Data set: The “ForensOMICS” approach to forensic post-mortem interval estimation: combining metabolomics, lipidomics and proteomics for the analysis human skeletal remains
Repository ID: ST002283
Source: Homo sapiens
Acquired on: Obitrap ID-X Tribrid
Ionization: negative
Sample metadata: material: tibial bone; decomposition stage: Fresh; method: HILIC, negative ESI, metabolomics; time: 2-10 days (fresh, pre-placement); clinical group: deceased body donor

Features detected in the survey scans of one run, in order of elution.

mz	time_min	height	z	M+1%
447.907	10.91	3.2e4	-	-
757.545	10.91	2.9e4	-	-
754.690	10.92	4.2e4	1	54
700.636	10.92	3.0e4	-	-
844.736	10.93	9.0e4	1	64
784.700	10.93	7.1e4	1	59
937.751	10.93	4.9e4	-	-
774.672	10.93	4.4e4	1	73
670.625	10.94	8.4e4	1	51
697.644	10.94	4.3e4	1	43
834.707	10.94	2.7e4	-	-
756.545	10.95	8.0e4	-	-
656.883	10.96	5.3e4	-	-
941.739	10.96	3.0e4	-	-
739.655	10.98	1.1e5	1	42
790.651	10.98	4.2e4	1	63
458.861	10.98	4.1e4	-	-
706.669	10.99	6.9e4	1	60
732.600	11.01	4.5e4	-	-
377.243	11.01	3.2e4	-	-
797.506	11.02	8.3e4	-	-
731.596	11.02	4.3e4	-	-
945.771	11.02	3.6e4	-	-
903.598	11.02	3.2e4	1	60
710.822	11.02	3.0e4	-	-
598.852	11.03	2.8e4	-	-
902.574	11.04	2.8e4	-	-
995.785	11.05	3.9e4	-	-
969.771	11.06	8.0e4	1	60
492.897	11.08	3.4e4	-	-
694.669	11.09	4.8e4	1	54
784.693	11.09	2.8e4	-	-
724.870	11.10	3.4e4	-	-
844.798	11.10	3.1e4	-	-
794.721	11.11	6.1e4	1	56
498.846	11.12	6.0e4	-	-
810.708	11.12	3.9e4	1	63
820.736	11.13	9.4e4	1	53
776.811	11.13	5.0e4	-	-
997.684	11.13	3.6e4	-	-
